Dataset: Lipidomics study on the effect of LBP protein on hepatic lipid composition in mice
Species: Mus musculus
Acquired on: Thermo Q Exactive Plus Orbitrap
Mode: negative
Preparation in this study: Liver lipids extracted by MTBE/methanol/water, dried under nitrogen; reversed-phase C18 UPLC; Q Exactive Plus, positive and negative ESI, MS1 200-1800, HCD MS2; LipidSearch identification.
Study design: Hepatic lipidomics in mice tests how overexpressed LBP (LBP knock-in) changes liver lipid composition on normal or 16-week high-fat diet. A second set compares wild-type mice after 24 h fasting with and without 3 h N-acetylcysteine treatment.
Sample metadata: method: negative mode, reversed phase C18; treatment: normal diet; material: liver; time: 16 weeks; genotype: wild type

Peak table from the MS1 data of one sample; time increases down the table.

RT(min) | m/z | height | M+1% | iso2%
13.02 | 482.8722 | 4.6e4 | - | -
13.02 | 214.9912 | 4.5e4 | - | -
13.02 | 1107.5909 | 4.2e4 | - | -
13.02 | 1127.5737 | 4.0e4 | - | -
13.02 | 201.9390 | 4.0e4 | - | -
13.02 | 211.4180 | 3.9e4 | - | -
13.05 | 393.8913 | 6.4e4 | - | -
13.07 | 350.1232 | 4.8e4 | - | -
13.07 | 218.9807 | 4.0e4 | - | -
13.09 | 858.6640 | 1.1e5 | - | -
13.12 | 748.5067 | 7.6e4 | - | -
13.12 | 472.8306 | 6.6e4 | - | -
13.12 | 262.7670 | 5.8e4 | - | -
13.12 | 786.8392 | 5.5e4 | - | -
13.12 | 526.8648 | 5.1e4 | - | -
13.12 | 458.8623 | 4.2e4 | - | -
13.12 | 438.8713 | 4.0e4 | - | -
13.14 | 380.7117 | 1.5e5 | - | -
13.14 | 537.8973 | 5.5e4 | - | -
13.16 | 719.4920 | 8.0e4 | - | -
13.16 | 404.9266 | 7.6e4 | - | -
13.16 | 728.8089 | 4.9e4 | - | -
13.16 | 380.8606 | 4.2e4 | - | -
13.19 | 760.8381 | 4.1e4 | - | -
13.19 | 614.8264 | 4.0e4 | - | -
13.21 | 792.5336 | 2.1e5 | 51 | -
13.21 | 710.6272 | 1.2e5 | - | -
13.21 | 700.5975 | 8.6e4 | 50 | -
13.21 | 792.8558 | 6.0e4 | - | -
13.21 | 662.8331 | 5.5e4 | - | -
13.23 | 588.6879 | 1.8e5 | - | -
13.23 | 774.5226 | 7.5e4 | - | -
13.23 | 587.6870 | 6.6e4 | - | -
13.23 | 720.4956 | 4.8e4 | - | -
13.23 | 827.3867 | 4.2e4 | - | -
13.23 | 782.8274 | 4.1e4 | - | -
13.23 | 502.8469 | 4.0e4 | - | -
13.23 | 1092.2991 | 3.9e4 | - | -
13.26 | 668.5722 | 2.7e5 | 47 | 45
13.26 | 695.5912 | 1.3e5 | - | -
13.26 | 586.6857 | 9.2e4 | - | -
13.28 | 766.5168 | 2.2e5 | 44 | -
13.28 | 684.6114 | 1.3e5 | - | -
13.28 | 400.9065 | 1.1e5 | - | -
13.28 | 566.9000 | 6.2e4 | - | -
13.28 | 636.8239 | 4.7e4 | - | -
13.28 | 798.8070 | 4.2e4 | - | -
13.28 | 672.7919 | 4.1e4 | - | -
13.28 | 468.8325 | 3.9e4 | - | -
13.28 | 704.8107 | 3.8e4 | - | -
13.30 | 790.5174 | 8.5e4 | - | -
13.30 | 708.8247 | 7.3e4 | - | -
13.30 | 644.8468 | 5.7e4 | - | -
13.30 | 298.8853 | 5.0e4 | - | -
13.30 | 363.9402 | 4.6e4 | - | -
13.30 | 249.8061 | 4.6e4 | - | -
13.30 | 589.8980 | 4.4e4 | - | -
13.30 | 648.8506 | 4.2e4 | - | -
13.30 | 494.6145 | 4.1e4 | - | -
13.33 | 652.5853 | 3.4e5 | 43 | -
13.33 | 642.5563 | 1.8e5 | 47 | -
13.33 | 604.8065 | 4.7e4 | - | -
13.35 | 540.9009 | 4.7e4 | - | -
13.35 | 365.8844 | 4.0e4 | - | -
13.37 | 764.5017 | 3.2e5 | 41 | -
13.37 | 682.5955 | 1.4e5 | - | -
13.37 | 672.5671 | 9.0e4 | - | -
13.37 | 740.8427 | 4.2e4 | - | -
13.40 | 832.6389 | 1.7e5 | 49 | -
13.40 | 924.5751 | 1.5e5 | 51 | -
13.40 | 874.6939 | 8.3e4 | - | -
13.40 | 910.6569 | 7.9e4 | - | -
13.40 | 776.8119 | 4.9e4 | - | -
13.40 | 844.7989 | 4.4e4 | - | -
13.40 | 526.8495 | 4.3e4 | - | -
13.40 | 650.7939 | 4.1e4 | - | -
13.42 | 395.9056 | 4.6e4 | - | -
13.42 | 434.8595 | 4.0e4 | - | -
13.42 | 240.8690 | 3.9e4 | - | -
13.44 | 760.5071 | 2.8e5 | 50 | -
13.44 | 678.6005 | 1.5e5 | 44 | -
13.44 | 385.9364 | 7.0e4 | - | -
13.44 | 522.8316 | 5.0e4 | - | -
13.44 | 574.8472 | 4.4e4 | - | -
13.46 | 1086.7237 | 9.1e4 | - | -
13.49 | 1018.7378 | 2.2e5 | 62 | 23
13.51 | 236.1036 | 5.5e4 | - | -
13.51 | 805.6189 | 5.2e4 | 80 | -
13.51 | 225.1477 | 4.8e4 | - | -
13.51 | 460.3280 | 4.6e4 | - | -
13.51 | 257.2104 | 3.9e4 | - | -
13.51 | 209.1165 | 3.8e4 | - | -
13.53 | 989.6432 | 2.3e5 | 43 | -
13.53 | 1199.6213 | 2.0e5 | 66 | -
13.53 | 799.6624 | 1.7e5 | - | -
13.53 | 214.9215 | 1.5e5 | - | -
13.53 | 943.6481 | 1.3e5 | 67 | -
13.53 | 911.6498 | 1.2e5 | - | -
13.53 | 1141.5880 | 1.2e5 | 77 | -
13.53 | 1079.6222 | 9.5e4 | 91 | -
